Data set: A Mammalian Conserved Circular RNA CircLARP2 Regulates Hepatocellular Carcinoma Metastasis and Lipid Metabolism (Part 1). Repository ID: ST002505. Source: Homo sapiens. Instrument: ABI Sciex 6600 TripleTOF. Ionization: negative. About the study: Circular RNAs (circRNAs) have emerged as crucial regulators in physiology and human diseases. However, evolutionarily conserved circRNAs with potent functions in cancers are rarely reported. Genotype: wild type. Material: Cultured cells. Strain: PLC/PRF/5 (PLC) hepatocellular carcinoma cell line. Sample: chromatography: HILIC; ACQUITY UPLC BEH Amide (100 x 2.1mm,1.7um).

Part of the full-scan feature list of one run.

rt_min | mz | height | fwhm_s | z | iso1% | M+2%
5.81 | 267.024 | 1.0e3 | 3 | - | - | -
5.82 | 152.995 | 8.6e3 | 4 | - | - | -
5.82 | 78.959 | 6.9e3 | 5 | - | - | -
5.82 | 513.076 | 4.3e3 | 3 | - | - | -
5.82 | 527.119 | 3.8e3 | 5 | - | - | -
5.82 | 502.191 | 2.1e3 | 5 | - | - | -
5.82 | 339.142 | 2.0e3 | 15 | - | - | -
5.82 | 912.480 | 1.8e3 | 3 | 1 | 51 | -
5.82 | 341.029 | 1.2e3 | 4 | - | - | -
5.83 | 330.021 | 2.3e3 | 4 | - | - | -
5.83 | 171.008 | 2.1e3 | 3 | - | - | -
5.83 | 244.281 | 2.0e3 | 3 | - | - | -
5.83 | 402.057 | 1.5e3 | 5 | - | - | -
5.83 | 668.154 | 1.1e3 | 5 | - | - | -
5.83 | 403.058 | 9.9e2 | 4 | - | - | -
5.83 | 813.421 | 9.7e2 | 4 | - | - | -
5.84 | 501.197 | 6.2e3 | 7 | - | - | -
5.84 | 244.098 | 4.3e3 | 13 | - | - | -
5.84 | 174.097 | 4.0e3 | 7 | - | - | -
5.84 | 356.102 | 2.2e3 | 7 | - | - | -
5.84 | 258.282 | 1.7e3 | 6 | - | - | -
5.84 | 137.032 | 1.4e3 | 6 | - | - | -
5.84 | 295.106 | 1.3e3 | 5 | - | - | -
5.84 | 919.471 | 1.3e3 | 4 | 1 | 30 | -
5.84 | 342.061 | 1.2e3 | 5 | - | - | -
5.84 | 469.242 | 1.2e3 | 7 | - | - | -
5.85 | 983.515 | 7.2e3 | 5 | 1 | 57 | 23
5.85 | 120.056 | 3.0e3 | 5 | - | - | -
5.85 | 156.026 | 2.8e3 | 4 | - | - | -
5.85 | 515.234 | 1.3e3 | 5 | - | - | -
5.85 | 312.078 | 1.2e3 | 7 | - | - | -
5.85 | 497.143 | 1.1e3 | 6 | - | - | -
5.86 | 337.101 | 3.1e3 | 5 | 1 | 22 | -
5.86 | 185.093 | 2.8e3 | 5 | - | - | -
5.86 | 701.428 | 2.5e3 | 7 | - | - | -
5.86 | 241.091 | 2.3e3 | 4 | - | - | -
5.86 | 105.019 | 2.1e3 | 10 | - | - | -
5.86 | 357.174 | 1.9e3 | 4 | - | - | -
5.86 | 73.800 | 1.9e3 | 7 | - | - | -
5.86 | 158.009 | 1.4e3 | 8 | - | - | -
5.86 | 277.071 | 1.1e3 | 7 | - | - | -
5.87 | 154.061 | 8.1e3 | 7 | - | - | -
5.87 | 203.028 | 8.0e3 | 21 | - | - | -
5.87 | 303.118 | 6.2e3 | 5 | 1 | 11 | -
5.87 | 406.184 | 3.8e3 | 4 | - | - | -
5.87 | 179.055 | 3.2e3 | 13 | - | - | -
5.87 | 701.415 | 2.4e3 | 5 | - | - | -
5.87 | 799.405 | 1.6e3 | 7 | 1 | 40 | -
5.87 | 147.030 | 9.9e2 | 13 | - | - | -
5.88 | 372.188 | 7.3e3 | 5 | 1 | 22 | -
5.88 | 232.093 | 5.3e3 | 4 | - | - | -
5.88 | 331.038 | 3.3e3 | 5 | - | - | -
5.88 | 88.040 | 3.0e3 | 6 | - | - | -
5.88 | 331.164 | 2.3e3 | 3 | - | - | -
5.88 | 181.070 | 1.4e3 | 15 | - | - | -
5.88 | 237.048 | 1.3e3 | 12 | - | - | -
5.88 | 727.377 | 1.3e3 | 8 | - | - | -
5.88 | 507.223 | 1.1e3 | 3 | - | - | -
5.89 | 279.099 | 8.8e3 | 5 | 1 | 19 | -
5.89 | 726.383 | 3.6e3 | 7 | - | - | -
5.89 | 156.027 | 3.6e3 | 10 | - | - | -
5.89 | 213.018 | 3.5e3 | 7 | - | - | -
5.89 | 422.150 | 2.3e3 | 3 | - | - | -
5.89 | 361.169 | 2.1e3 | 5 | - | - | -
5.89 | 202.072 | 1.4e3 | 6 | - | - | -
5.89 | 382.128 | 1.2e3 | 4 | - | - | -
5.89 | 357.139 | 1.2e3 | 5 | - | - | -
5.89 | 93.045 | 9.9e2 | 10 | - | - | -
5.91 | 241.118 | 5.7e3 | 4 | - | - | -
5.91 | 180.066 | 4.8e3 | 17 | - | - | -
5.91 | 376.063 | 2.8e3 | 4 | - | - | -
5.91 | 345.104 | 2.0e3 | 4 | - | - | -
5.91 | 382.077 | 1.8e3 | 5 | - | - | -
5.91 | 246.096 | 1.8e3 | 9 | - | - | -
5.91 | 130.086 | 1.5e3 | 8 | - | - | -
5.91 | 491.234 | 1.5e3 | 8 | 1 | 32 | -
5.91 | 184.060 | 1.2e3 | 9 | - | - | -
5.91 | 378.128 | 1.1e3 | 4 | - | - | -
5.91 | 282.118 | 1.0e3 | 4 | - | - | -
5.91 | 152.034 | 9.9e2 | 28 | - | - | -
5.92 | 144.067 | 3.7e3 | 5 | - | - | -
5.92 | 1178.581 | 2.5e3 | 6 | 1 | 59 | 30
5.92 | 295.099 | 1.8e3 | 9 | - | - | -
5.92 | 458.188 | 1.4e3 | 3 | - | - | -
5.92 | 187.074 | 1.3e3 | 6 | - | - | -
5.92 | 203.101 | 1.2e3 | 4 | - | - | -
5.92 | 258.184 | 1.0e3 | 4 | - | - | -
5.93 | 460.164 | 5.6e3 | 4 | 1 | 19 | -
5.93 | 1047.064 | 4.3e3 | 6 | - | - | -
5.93 | 341.109 | 4.3e3 | 4 | - | - | -
5.93 | 1046.813 | 4.0e3 | 5 | 2 | 99 | -
5.93 | 548.250 | 3.3e3 | 4 | 1 | 30 | 14
5.93 | 358.158 | 3.2e3 | 3 | - | - | -
5.93 | 448.212 | 3.0e3 | 7 | - | - | -
5.93 | 1047.565 | 2.5e3 | 5 | - | - | -
5.93 | 363.081 | 9.6e2 | 4 | - | - | -
5.94 | 215.114 | 4.6e3 | 5 | - | - | -
5.94 | 1046.563 | 2.0e3 | 4 | - | - | -
5.94 | 427.180 | 1.7e3 | 6 | 1 | 37 | -
5.94 | 356.155 | 1.5e3 | 4 | - | - | -
